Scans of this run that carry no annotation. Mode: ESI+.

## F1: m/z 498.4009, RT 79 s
Very strong, >50% | 498.399
Strong, 20-50% | 327.201; 481.372
Medium, 5-20% | 89.060; 133.086; 184.074; 185.076; 186.077
Weak, <5% | 102.127; 125.000; 177.111; 221.137; 239.149; 283.173; 295.227; 372.970; 417.367; 427.352; 438.187; 445.378; 463.373; 480.337

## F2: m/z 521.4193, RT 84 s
Very strong, >50% | 184.074; 503.332
Strong, 20-50% | 104.108; 185.077
Medium, 5-20% | 105.110; 125.000
Weak, <5% | 86.099; 258.110; 338.279; 444.258; 503.407

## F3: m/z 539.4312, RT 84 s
Very strong, >50% | 521.419; 539.429
Strong, 20-50% | 503.409; 504.413; 522.424
Medium, 5-20% | 223.168; 343.261; 375.361; 379.286; 391.357; 405.377; 457.397; 467.391; 468.387; 485.395; 486.380; 486.403; 522.399
Weak, <5% | 135.116; 345.281; 407.315; 502.326

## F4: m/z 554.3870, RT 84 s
Very strong, >50% | 496.338
Strong, 20-50% | 184.073
Medium, 5-20% | 519.404; 537.411
Weak, <5% | 413.266; 478.328; 501.385

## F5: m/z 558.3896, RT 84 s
Very strong, >50% | 499.223; 523.427
Strong, 20-50% | 505.426; 541.439
Medium, 5-20% | 88.116; 104.108; 281.243; 365.312; 372.224; 373.239; 469.386; 487.409; 541.321; 541.392
Weak, <5% | 251.198; 319.194; 327.203; 347.292; 392.365; 498.250; 505.400; 522.412

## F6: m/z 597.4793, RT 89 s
Very strong, >50% | 496.337; 597.471
Medium, 5-20% | 59.064; 184.071; 478.327; 498.348
Weak, <5% | 104.109; 431.187; 497.344; 535.301

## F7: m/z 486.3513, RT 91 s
Very strong, >50% | 433.368; 469.387
Strong, 20-50% | 415.359
Medium, 5-20% | 291.235; 367.361; 391.351; 397.343; 405.373; 451.380
Weak, <5% | 88.113; 119.087; 175.147; 245.222; 289.215; 305.253; 309.239; 331.334; 349.350; 409.372

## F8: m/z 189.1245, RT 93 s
Very strong, >50% | 133.066; 189.128
Strong, 20-50% | 105.069
Medium, 5-20% | 77.040; 79.056; 103.056
Weak, <5% | 88.113; 130.054; 156.088; 159.090; 171.051

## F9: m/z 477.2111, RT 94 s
Very strong, >50% | 229.003; 435.168; 477.215
Strong, 20-50% | 183.040
Medium, 5-20% | 117.008; 165.030; 379.109; 417.152; 432.224
Weak, <5% | 147.022; 159.017; 423.360; 441.364; 459.393

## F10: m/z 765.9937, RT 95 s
Very strong, >50% | 518.320
Strong, 20-50% | 459.248; 765.986
Weak, <5% | 104.107; 519.322

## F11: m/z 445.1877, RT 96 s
Very strong, >50% | 445.190
Strong, 20-50% | 389.127
Medium, 5-20% | 223.050; 279.118; 333.068; 335.181
Weak, <5% | 57.073; 141.072; 147.116; 159.081; 175.050; 205.041; 213.162; 215.142; 241.065; 257.033; 271.197; 271.209; 410.324; 427.323; 428.297; 428.318

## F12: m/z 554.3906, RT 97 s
Very strong, >50% | 496.340
Medium, 5-20% | 184.074; 478.330; 554.393
Weak, <5% | 104.108

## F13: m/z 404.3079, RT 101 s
Very strong, >50% | 296.183; 404.311
Strong, 20-50% | 133.086; 285.271; 304.696
Medium, 5-20% | 88.114; 89.061; 155.099; 177.111; 221.139; 283.264; 284.269; 331.127; 371.232; 387.185; 395.800
Weak, <5% | 105.069; 243.154; 295.229; 355.252; 363.184; 369.282

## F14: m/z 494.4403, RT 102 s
Very strong, >50% | 494.440
Strong, 20-50% | 88.113; 435.169; 477.215
Medium, 5-20% | 229.002; 435.277
Weak, <5% | 86.100; 124.999; 163.016; 165.030; 183.040; 283.169; 379.105; 434.275; 438.176; 458.371; 459.338; 476.379; 477.278; 477.304; 477.385; 492.779

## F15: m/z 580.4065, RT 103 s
Very strong, >50% | 522.354
Strong, 20-50% | 580.406
Medium, 5-20% | 184.073; 504.342
Weak, <5% | 104.107; 539.134

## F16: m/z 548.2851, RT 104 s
Very strong, >50% | 184.073; 531.197
Strong, 20-50% | 489.232; 531.274
Medium, 5-20% | 88.113; 104.109; 119.085; 133.064; 162.955; 323.267; 323.284; 324.279; 385.279; 407.317; 411.176; 414.196; 428.171; 488.206; 488.300; 489.264; 503.238; 530.364

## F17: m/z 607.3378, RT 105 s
Very strong, >50% | 607.336
Medium, 5-20% | 59.064; 184.074; 497.097; 520.315; 539.141; 572.441; 590.447
Weak, <5% | 88.117; 143.124; 143.151; 317.248; 353.224; 457.205; 463.214; 477.208; 544.433; 547.277; 572.419; 589.456; 590.392; 590.425

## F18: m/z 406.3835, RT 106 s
Very strong, >50% | 88.113
Weak, <5% | 84.086; 133.061; 281.046; 305.223; 323.173; 323.207

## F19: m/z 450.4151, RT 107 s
Very strong, >50% | 88.113; 450.415
Strong, 20-50% | 433.154
Medium, 5-20% | 390.334
Weak, <5% | 377.095; 387.334; 397.301; 415.312; 415.328; 432.354; 433.322

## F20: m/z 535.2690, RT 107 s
Very strong, >50% | 535.267
Strong, 20-50% | 518.263
Medium, 5-20% | 59.063; 119.087; 255.156; 475.295
Weak, <5% | 104.110; 120.088; 222.162; 228.999; 263.127; 363.169; 384.197; 417.153; 435.162; 449.184; 452.228; 476.269; 482.359; 500.378; 517.405; 518.383

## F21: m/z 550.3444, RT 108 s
Very strong, >50% | 550.348
Strong, 20-50% | 184.073; 435.169; 533.291
Medium, 5-20% | 59.063; 119.086; 229.002; 237.164; 491.235
Weak, <5% | 60.064; 125.000; 133.064; 183.040; 235.152; 297.139; 309.136; 413.189; 413.207; 436.175; 437.188; 438.193; 479.353

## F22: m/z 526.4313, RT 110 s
Very strong, >50% | 526.428
Strong, 20-50% | 327.201
Medium, 5-20% | 133.086; 509.404
Weak, <5% | 89.061; 177.112; 221.136; 239.148; 283.174; 509.177

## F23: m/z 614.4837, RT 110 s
Very strong, >50% | 614.479
Strong, 20-50% | 415.252
Medium, 5-20% | 133.086; 177.112; 597.456
Weak, <5% | 89.061; 221.138; 265.165; 309.190; 327.201; 371.225; 532.333; 612.521

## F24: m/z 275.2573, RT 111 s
Very strong, >50% | 154.978; 163.114; 219.172; 256.966; 275.260
Strong, 20-50% | 88.108; 89.116; 113.954; 188.004; 215.135; 234.061
Medium, 5-20% | 54.996; 81.072

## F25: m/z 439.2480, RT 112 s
Very strong, >50% | 319.196; 439.248
Medium, 5-20% | 133.065; 135.081; 207.102; 263.126; 379.215
Weak, <5% | 101.023; 107.087; 119.087; 129.054; 133.100; 149.097; 157.101; 159.115; 161.132; 171.117; 173.096; 199.112; 305.171; 320.198; 379.247

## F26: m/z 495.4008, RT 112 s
Very strong, >50% | 477.398; 495.401
Strong, 20-50% | 441.374; 459.383
Medium, 5-20% | 237.185; 317.240; 347.291; 393.370; 431.395; 460.393; 477.182
Weak, <5% | 153.139; 228.998; 293.252; 333.288; 339.266; 343.255; 359.297; 435.156; 435.178; 442.325; 478.409

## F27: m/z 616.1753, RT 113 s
Very strong, >50% | 616.175
Strong, 20-50% | 416.258; 417.260
Medium, 5-20% | 133.086; 177.111; 415.252; 557.162; 599.465
Weak, <5% | 89.061; 134.088; 135.089; 451.221

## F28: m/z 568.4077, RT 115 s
Very strong, >50% | 510.355
Medium, 5-20% | 184.073; 492.343; 568.408
Weak, <5% | 104.108

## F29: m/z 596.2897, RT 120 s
Very strong, >50% | 596.289
Strong, 20-50% | 88.112
Medium, 5-20% | 560.476; 561.493; 578.487
Weak, <5% | 104.112; 184.079; 185.078; 264.252; 336.297; 476.244; 492.347; 533.232; 536.270; 543.415; 543.469; 561.459; 578.271; 579.166; 579.496

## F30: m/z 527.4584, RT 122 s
Very strong, >50% | 327.202; 328.205; 510.405
Strong, 20-50% | 133.086; 510.187
Medium, 5-20% | 89.061; 134.090; 177.112; 178.116; 454.125
Weak, <5% | 90.063; 221.140; 222.143; 223.052; 239.151; 240.153; 283.177; 284.180; 453.120; 471.108; 525.759

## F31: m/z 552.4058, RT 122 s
Very strong, >50% | 455.135; 511.199
Medium, 5-20% | 88.113; 496.341; 535.284; 552.400
Weak, <5% | 184.073; 529.213

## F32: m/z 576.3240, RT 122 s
Very strong, >50% | 576.324
Strong, 20-50% | 88.114; 531.274
Medium, 5-20% | 119.087; 263.128; 397.202
Weak, <5% | 133.066; 235.149; 307.117; 411.181; 574.484

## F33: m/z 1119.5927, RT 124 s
Very strong, >50% | 589.327
Medium, 5-20% | 630.376; 631.381; 1119.589

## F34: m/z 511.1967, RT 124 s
Very strong, >50% | 455.136; 511.198
Medium, 5-20% | 184.074
Weak, <5% | 104.108; 185.076; 493.345

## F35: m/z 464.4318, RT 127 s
Very strong, >50% | 88.114; 464.428
Strong, 20-50% | 171.137; 292.301
Medium, 5-20% | 310.312; 429.338; 446.298; 447.347
Weak, <5% | 163.147; 223.170; 390.263; 390.284; 401.329; 411.318

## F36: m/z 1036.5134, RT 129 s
Very strong, >50% | 531.272
Strong, 20-50% | 548.298; 1036.507
Medium, 5-20% | 397.199
Weak, <5% | 119.086; 411.180

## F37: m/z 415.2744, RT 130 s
Very strong, >50% | 295.195
Strong, 20-50% | 415.280
Medium, 5-20% | 119.086; 355.217; 355.252
Weak, <5% | 313.207

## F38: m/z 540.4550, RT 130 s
Very strong, >50% | 505.426; 523.434; 540.455
Strong, 20-50% | 469.404; 487.414
Medium, 5-20% | 327.204; 459.403
Weak, <5% | 119.089; 121.107; 133.092; 205.154; 259.165; 263.238; 361.298; 372.973; 373.307; 389.333; 406.234; 445.415; 451.374; 459.421; 495.388

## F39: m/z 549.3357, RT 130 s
Very strong, >50% | 532.277
Strong, 20-50% | 119.086
Medium, 5-20% | 120.090; 133.065; 263.128; 264.132; 397.201; 398.205; 412.184
Weak, <5% | 134.069; 235.148; 236.151; 307.117; 308.122; 411.180; 489.216; 531.275

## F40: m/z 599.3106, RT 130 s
Very strong, >50% | 531.274; 599.306
Medium, 5-20% | 69.047; 119.086; 263.130; 307.115; 321.258; 397.200; 539.282; 539.341; 582.246
Weak, <5% | 111.090; 133.066; 219.171; 315.173; 319.251; 411.184; 539.188; 563.489; 581.428; 581.458; 581.482

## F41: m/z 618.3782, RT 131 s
Very strong, >50% | 618.377
Strong, 20-50% | 88.114
Weak, <5% | 531.274; 558.446; 616.402

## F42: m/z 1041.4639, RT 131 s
Very strong, >50% | 553.255
Strong, 20-50% | 1041.463
Medium, 5-20% | 510.351; 511.352; 554.257
Weak, <5% | 546.350; 547.357; 555.271; 664.366; 1038.141

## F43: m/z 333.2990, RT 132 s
Very strong, >50% | 151.097
Strong, 20-50% | 89.061
Medium, 5-20% | 84.081; 176.988; 250.108; 274.939; 284.257; 298.175; 316.194
Weak, <5% | 57.078; 149.063; 163.087

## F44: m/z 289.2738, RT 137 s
Very strong, >50% | 107.070
Strong, 20-50% | 89.067; 149.095
Medium, 5-20% | 84.082; 89.057; 119.089; 219.192; 229.012; 243.182; 271.217
Weak, <5% | 189.132

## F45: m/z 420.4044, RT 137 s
Very strong, >50% | 88.113; 171.137; 420.406
Strong, 20-50% | 403.304
Medium, 5-20% | 129.054; 385.300; 385.340
Weak, <5% | 57.076; 88.076; 294.999; 297.004; 300.183; 313.009; 319.189; 325.032; 335.191; 339.290; 355.090; 366.284; 403.153; 403.369

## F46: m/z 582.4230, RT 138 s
Very strong, >50% | 524.371
Medium, 5-20% | 184.073; 506.360; 582.424
Weak, <5% | 104.107

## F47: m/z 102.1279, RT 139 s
Very strong, >50% | 60.048; 102.130
Strong, 20-50% | 60.084
Weak, <5% | 58.070; 74.099

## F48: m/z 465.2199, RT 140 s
Very strong, >50% | 235.148; 331.146
Strong, 20-50% | 220.125; 223.152; 465.224
Medium, 5-20% | 222.145; 225.069; 237.164; 251.142; 281.108; 313.132
Weak, <5% | 119.087; 131.084; 145.104; 207.119; 208.124; 236.113; 236.153; 249.169; 299.119; 311.321; 405.233

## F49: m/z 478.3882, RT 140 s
Very strong, >50% | 88.114; 478.394
Strong, 20-50% | 418.213
Medium, 5-20% | 84.085; 102.129; 322.018; 377.199; 442.374; 443.346
Weak, <5% | 59.063; 88.075; 418.177; 425.342

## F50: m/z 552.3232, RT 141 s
Very strong, >50% | 552.322
Strong, 20-50% | 88.113
Weak, <5% | 119.084; 120.087; 184.073; 235.149; 237.159; 251.193; 331.136; 449.264; 455.135; 465.230; 487.282; 496.348; 511.180; 511.200; 517.418; 524.384; 535.269; 535.295; 535.313; 535.417

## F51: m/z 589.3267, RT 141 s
Very strong, >50% | 589.327
Strong, 20-50% | 59.063
Weak, <5% | 546.343; 547.356; 572.499; 587.547

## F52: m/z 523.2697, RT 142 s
Very strong, >50% | 523.270
Strong, 20-50% | 403.218; 505.432
Medium, 5-20% | 59.063; 463.235; 487.415
Weak, <5% | 88.114; 184.074; 203.178; 235.148; 279.245; 327.214; 331.133; 331.264; 393.302; 451.385; 463.137; 463.210; 463.273; 469.401; 505.351; 506.359

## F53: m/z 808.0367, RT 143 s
Very strong, >50% | 546.352
Strong, 20-50% | 487.277; 808.036
Weak, <5% | 104.109

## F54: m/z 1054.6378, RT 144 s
Very strong, >50% | 524.370
Medium, 5-20% | 1054.644

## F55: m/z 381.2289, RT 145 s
Very strong, >50% | 321.211
Medium, 5-20% | 381.233
Weak, <5% | 322.216

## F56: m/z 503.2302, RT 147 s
Very strong, >50% | 377.093; 503.226
Strong, 20-50% | 321.030; 433.150
Medium, 5-20% | 88.114; 117.011; 147.020; 223.193; 321.207; 323.222; 443.302; 447.174; 485.383
Weak, <5% | 175.016; 254.988; 383.243; 419.319; 420.987; 433.174; 467.390

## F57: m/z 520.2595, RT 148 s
Very strong, >50% | 377.091; 503.231
Strong, 20-50% | 321.029; 433.154; 520.261
Medium, 5-20% | 147.020; 503.411
Weak, <5% | 239.164; 240.165; 304.234; 447.169; 459.215; 467.387; 485.401

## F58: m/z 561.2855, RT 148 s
Very strong, >50% | 561.283
Medium, 5-20% | 59.063
Weak, <5% | 97.075; 151.114; 279.247; 281.177; 282.239; 319.222; 321.221; 397.289; 441.161; 479.201; 501.170; 501.246; 501.270; 501.339; 520.285; 525.399; 525.447; 543.427; 543.465; 543.499

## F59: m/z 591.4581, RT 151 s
Very strong, >50% | 591.458
Medium, 5-20% | 532.274; 574.448
Weak, <5% | 59.065; 88.115; 119.086; 120.090; 133.066; 263.131; 311.216; 321.213; 339.237; 339.253; 397.206; 411.164; 531.269; 531.391; 555.444; 556.427; 556.448; 573.441; 574.475

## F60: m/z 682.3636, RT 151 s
Very strong, >50% | 682.362
Strong, 20-50% | 637.303
Medium, 5-20% | 581.237
Weak, <5% | 393.085; 525.181

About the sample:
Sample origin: Homo sapiens
Treatment: peak exercise
Clinical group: healthy control
Method: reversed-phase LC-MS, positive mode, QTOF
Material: plasma
Dataset: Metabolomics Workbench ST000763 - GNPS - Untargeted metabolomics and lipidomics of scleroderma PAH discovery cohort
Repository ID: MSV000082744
